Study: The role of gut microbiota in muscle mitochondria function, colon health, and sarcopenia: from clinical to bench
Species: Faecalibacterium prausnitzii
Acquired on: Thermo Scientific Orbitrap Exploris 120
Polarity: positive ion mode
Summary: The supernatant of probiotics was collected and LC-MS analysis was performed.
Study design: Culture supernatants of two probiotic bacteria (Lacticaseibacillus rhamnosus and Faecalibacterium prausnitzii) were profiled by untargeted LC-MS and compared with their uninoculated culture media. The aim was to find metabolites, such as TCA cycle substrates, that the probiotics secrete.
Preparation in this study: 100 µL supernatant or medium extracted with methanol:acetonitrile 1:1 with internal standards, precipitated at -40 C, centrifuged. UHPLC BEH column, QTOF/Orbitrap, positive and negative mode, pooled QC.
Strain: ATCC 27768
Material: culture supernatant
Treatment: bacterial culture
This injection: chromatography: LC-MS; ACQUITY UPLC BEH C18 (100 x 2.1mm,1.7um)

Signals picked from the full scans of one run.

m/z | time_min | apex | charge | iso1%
274.1 | 3.29 | 6.3e5 | - | -
716.4 | 3.29 | 6.1e5 | - | -
549.8 | 3.29 | 5.7e5 | - | -
403.2 | 3.29 | 5.3e5 | - | -
485.2 | 3.29 | 5.1e5 | - | -
669.4 | 3.29 | 4.8e5 | - | -
348.2 | 3.29 | 4.7e5 | - | -
114.1 | 3.29 | 3.7e5 | - | -
810.0 | 3.29 | 2.6e5 | - | -
272.2 | 3.30 | 2.4e6 | - | -
620.3 | 3.30 | 2.4e6 | 1 | 33
166.1 | 3.30 | 1.8e6 | - | -
859.3 | 3.30 | 1.3e6 | 1 | 46
114.0 | 3.30 | 8.6e5 | - | -
658.3 | 3.30 | 8.3e5 | - | -
242.1 | 3.30 | 4.6e5 | - | -
199.1 | 3.30 | 4.3e5 | - | -
178.1 | 3.30 | 4.1e5 | - | -
388.2 | 3.30 | 4.1e5 | - | -
819.5 | 3.30 | 3.5e5 | - | -
671.4 | 3.30 | 3.0e5 | - | -
686.4 | 3.31 | 3.5e6 | 1 | 35
346.2 | 3.31 | 3.1e6 | - | -
168.1 | 3.31 | 2.3e6 | - | -
435.2 | 3.31 | 1.8e6 | 1 | 21
833.4 | 3.31 | 1.8e6 | - | -
459.3 | 3.31 | 1.7e6 | 1 | 27
206.1 | 3.31 | 9.7e5 | - | -
1047.5 | 3.31 | 9.6e5 | - | -
518.2 | 3.31 | 9.2e5 | 1 | 28
799.5 | 3.31 | 8.2e5 | - | -
261.1 | 3.31 | 7.4e5 | - | -
102.1 | 3.31 | 7.4e5 | - | -
382.2 | 3.31 | 6.5e5 | - | -
783.3 | 3.31 | 6.3e5 | - | -
276.1 | 3.31 | 5.6e5 | - | -
384.2 | 3.31 | 4.5e5 | - | -
595.4 | 3.31 | 3.9e5 | - | -
88.7 | 3.31 | 3.6e5 | - | -
438.2 | 3.31 | 3.6e5 | - | -
